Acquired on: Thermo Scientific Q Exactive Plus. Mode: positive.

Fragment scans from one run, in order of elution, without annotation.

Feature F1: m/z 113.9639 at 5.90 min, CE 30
[[50.0728,74]  [51.0265,89]  [53.9573,75]  [56.0172,91]  [58.0477,90]  [59.0672,76]  [67.9018,86]  [67.9052,91]  [79.0405,94]  [80.9987,87]  [83.1116,86]  [84.0069,100]  [86.8771,73]  [90.1200,81]  [91.9164,73]  [92.1032,94]  [107.8948,78]  [109.1016,85]]

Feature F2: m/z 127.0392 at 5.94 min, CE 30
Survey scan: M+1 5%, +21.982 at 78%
[[67.5421,100]  [97.4210,89]]

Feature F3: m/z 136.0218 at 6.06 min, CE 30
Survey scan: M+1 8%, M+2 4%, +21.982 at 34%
[[68.9741,34]  [111.0906,26]  [116.9789,27]  [136.0215,100]]

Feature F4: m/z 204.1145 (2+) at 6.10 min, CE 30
[[58.9956,64]  [60.0451,10]  [60.0814,13]  [68.0987,12]  [76.0218,3]  [85.0286,100]  [86.9900,69]  [97.1013,4]  [97.4250,8]  [105.0004,28]  [125.0965,8]  [144.1016,5]  [146.9613,5]  [159.0443,9]  [162.1126,5]  [180.9570,3]  [181.1113,14]  [185.0810,5]  [227.1281,11]  [230.1383,3]  [244.1546,43]  [245.1590,3]  [286.2017,41]  [287.2062,6]]

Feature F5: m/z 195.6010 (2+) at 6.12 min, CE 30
[[58.9956,28]  [60.0814,9]  [62.8677,4]  [63.0406,4]  [64.9251,4]  [65.8152,4]  [68.1562,4]  [68.6528,5]  [68.6560,16]  [73.0289,5]  [85.0286,60]  [86.9902,23]  [89.0597,100]  [95.0854,7]  [97.4231,7]  [97.4286,5]  [105.0008,6]  [107.0702,5]  [121.1007,4]  [133.0858,17]  [153.0559,7]  [162.1125,5]  [177.1636,10]  [190.9890,4]  [207.2726,4]  [213.2459,4]  [227.1285,8]  [244.1551,13]  [254.1195,5]]

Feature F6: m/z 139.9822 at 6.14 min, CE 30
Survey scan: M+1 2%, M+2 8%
[[68.9079,32]  [96.0492,29]  [116.9661,100]  [139.9822,51]]

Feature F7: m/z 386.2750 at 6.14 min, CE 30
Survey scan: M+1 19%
[[72.0814,42]  [73.0289,40]  [84.0810,37]  [86.0965,63]  [87.0441,42]  [89.0599,77]  [103.0392,68]  [133.0857,46]  [177.1123,40]  [341.2185,100]  [386.2753,67]]

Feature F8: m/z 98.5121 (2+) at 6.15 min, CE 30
[[53.0392,9]  [55.0549,17]  [57.0341,9]  [57.9354,17]  [63.2822,6]  [65.8065,5]  [70.0657,17]  [71.0497,15]  [72.9377,18]  [79.0545,27]  [81.0701,100]  [87.0041,52]  [88.0043,9]  [88.6884,6]  [96.0094,17]  [97.0096,17]  [100.4757,6]  [108.9585,6]  [113.9638,26]  [117.1245,7]  [123.3647,7]  [131.9744,17]  [189.2174,8]  [189.4278,6]]

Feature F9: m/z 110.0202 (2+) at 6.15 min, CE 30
[[53.5479,45]  [62.5428,41]  [62.8943,41]  [63.4051,40]  [68.6708,87]  [68.6747,99]  [97.4256,100]  [157.9443,40]  [173.6743,48]  [212.2658,44]]

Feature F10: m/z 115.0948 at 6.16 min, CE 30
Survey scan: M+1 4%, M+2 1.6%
[[58.4741,72]  [60.4307,64]  [71.3035,74]  [90.4804,62]  [97.4246,100]  [109.9373,71]]

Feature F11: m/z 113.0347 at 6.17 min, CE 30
[[56.2760,40]  [56.2907,42]  [62.6339,37]  [68.7221,75]  [68.7259,100]  [72.5677,44]  [97.0709,49]  [97.4256,77]  [102.9766,42]]

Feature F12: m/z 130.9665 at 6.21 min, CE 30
[[57.2073,56]  [57.9048,57]  [63.2020,73]  [64.2756,54]  [68.6791,53]  [69.7221,100]  [76.4790,56]  [79.1507,59]  [97.4257,69]  [117.2929,56]  [124.1477,53]]

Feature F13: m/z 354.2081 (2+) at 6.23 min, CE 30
[[70.0656,25]  [70.2685,3]  [72.0812,3]  [84.0447,20]  [84.0810,4]  [86.0966,100]  [88.0756,3]  [89.0597,4]  [91.0574,4]  [102.0550,4]  [103.0390,10]  [110.0714,36]  [130.0645,3]  [141.0659,5]  [150.0551,6]  [152.0703,6]  [166.0612,13]  [169.1334,4]  [197.1284,40]  [198.1313,4]  [215.1393,41]  [216.1423,4]  [223.1550,3]  [225.0866,3]  [225.1227,6]  [234.1238,6]  [235.1188,8]  [251.1506,22]  [275.1183,3]  [281.1289,4]  [316.1767,4]  [334.1882,7]  [352.1982,28]  [465.2807,14]]

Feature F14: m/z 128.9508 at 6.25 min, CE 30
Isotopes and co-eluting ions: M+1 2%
[[73.3437,93]  [76.3750,89]  [78.3335,100]]

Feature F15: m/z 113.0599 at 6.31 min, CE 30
[[58.9563,80]  [61.0402,77]  [62.0038,70]  [62.0514,100]  [64.9143,71]  [68.0244,73]  [70.9382,77]  [81.8796,90]  [85.0266,92]  [85.0972,88]  [99.8859,78]  [100.1146,70]  [102.0905,77]  [106.8477,74]  [110.8946,77]  [111.0901,88]]

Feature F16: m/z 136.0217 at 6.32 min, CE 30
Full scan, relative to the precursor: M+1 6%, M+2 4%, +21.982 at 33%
[[55.1645,48]  [68.9557,53]  [71.2740,49]  [87.8546,48]  [96.3996,60]  [97.1645,49]  [136.0216,100]]

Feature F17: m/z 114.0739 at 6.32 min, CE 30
[[50.3916,79]  [63.8582,88]  [67.0756,100]  [70.6019,85]  [70.6059,98]  [77.2357,78]  [81.2430,77]  [98.0684,78]]

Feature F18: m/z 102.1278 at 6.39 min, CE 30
[[70.6007,100]  [82.0484,78]  [89.5859,87]]

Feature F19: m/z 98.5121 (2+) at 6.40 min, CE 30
[[53.0393,9]  [55.0550,12]  [56.0502,6]  [56.9429,6]  [57.9354,29]  [70.0658,12]  [72.9377,24]  [72.9648,6]  [79.0545,34]  [81.0701,100]  [84.6730,7]  [87.0041,39]  [88.0043,15]  [97.0098,24]  [98.5119,10]  [108.3392,7]  [113.9639,27]  [114.3176,5]  [119.5243,5]  [131.9745,18]  [174.6750,7]]

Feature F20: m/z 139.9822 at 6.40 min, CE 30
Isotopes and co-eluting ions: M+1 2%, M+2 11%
[[96.0455,39]  [109.0266,36]  [116.9661,100]  [139.9824,76]]

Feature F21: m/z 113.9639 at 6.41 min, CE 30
[[81.5615,84]  [84.0102,77]  [97.4256,100]  [99.9823,83]  [100.3299,75]  [104.5448,66]  [106.7421,79]]

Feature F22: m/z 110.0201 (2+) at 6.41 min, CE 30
[[65.2924,85]  [77.0357,94]  [82.7938,83]  [83.6200,93]  [116.7473,81]  [199.2918,100]]

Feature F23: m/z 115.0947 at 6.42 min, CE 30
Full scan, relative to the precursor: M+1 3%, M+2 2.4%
[[53.2688,81]  [54.1428,90]  [57.4737,87]  [79.5197,100]  [90.0436,86]]

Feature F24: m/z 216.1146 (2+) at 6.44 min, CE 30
[[55.0549,9]  [58.9954,3]  [60.0814,6]  [72.0814,4]  [79.0545,10]  [85.0285,20]  [86.9902,7]  [107.0492,100]  [107.0856,7]  [108.0526,4]  [121.1012,4]  [144.1026,3]  [149.0962,5]  [155.6042,8]  [162.1125,100]  [163.1160,8]  [256.1555,6]  [268.5249,4]  [310.2008,7]]

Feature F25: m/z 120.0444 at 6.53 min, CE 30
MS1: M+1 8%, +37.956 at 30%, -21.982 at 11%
[[50.2309,37]  [68.3500,77]  [68.3539,100]  [95.9959,41]  [97.4246,99]  [108.7065,39]]

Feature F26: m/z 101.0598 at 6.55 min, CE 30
[[71.4500,100]]

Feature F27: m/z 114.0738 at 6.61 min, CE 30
[[50.3481,77]  [51.4371,82]  [52.5095,88]  [54.9477,100]  [62.0113,81]  [69.4506,88]  [98.2176,89]]

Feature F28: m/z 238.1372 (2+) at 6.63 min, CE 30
[[51.6225,5]  [59.0498,7]  [64.4272,6]  [70.0658,9]  [73.0288,6]  [89.0598,30]  [123.5890,8]  [124.0756,12]  [133.0857,11]  [153.5998,100]  [154.0874,8]  [154.1027,31]  [175.5945,13]  [180.1002,6]  [229.2726,6]  [246.5649,6]  [351.9918,6]  [392.3265,6]]

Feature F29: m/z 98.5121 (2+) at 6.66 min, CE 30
[[50.5358,6]  [50.7235,6]  [51.7280,6]  [53.0393,8]  [55.0549,16]  [56.4107,6]  [56.9428,11]  [57.9353,23]  [62.1315,6]  [70.0656,15]  [70.6176,7]  [71.0496,12]  [72.9377,21]  [79.0545,27]  [81.0701,100]  [87.0041,56]  [88.0175,7]  [90.9479,11]  [96.0090,12]  [97.0094,15]  [98.5122,8]  [106.0152,7]  [113.9638,24]  [115.9641,8]  [131.9740,18]  [137.4792,6]  [175.6540,8]]

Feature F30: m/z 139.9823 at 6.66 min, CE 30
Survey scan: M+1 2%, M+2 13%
[[94.0926,28]  [116.9661,100]  [123.8669,34]  [139.9826,65]]
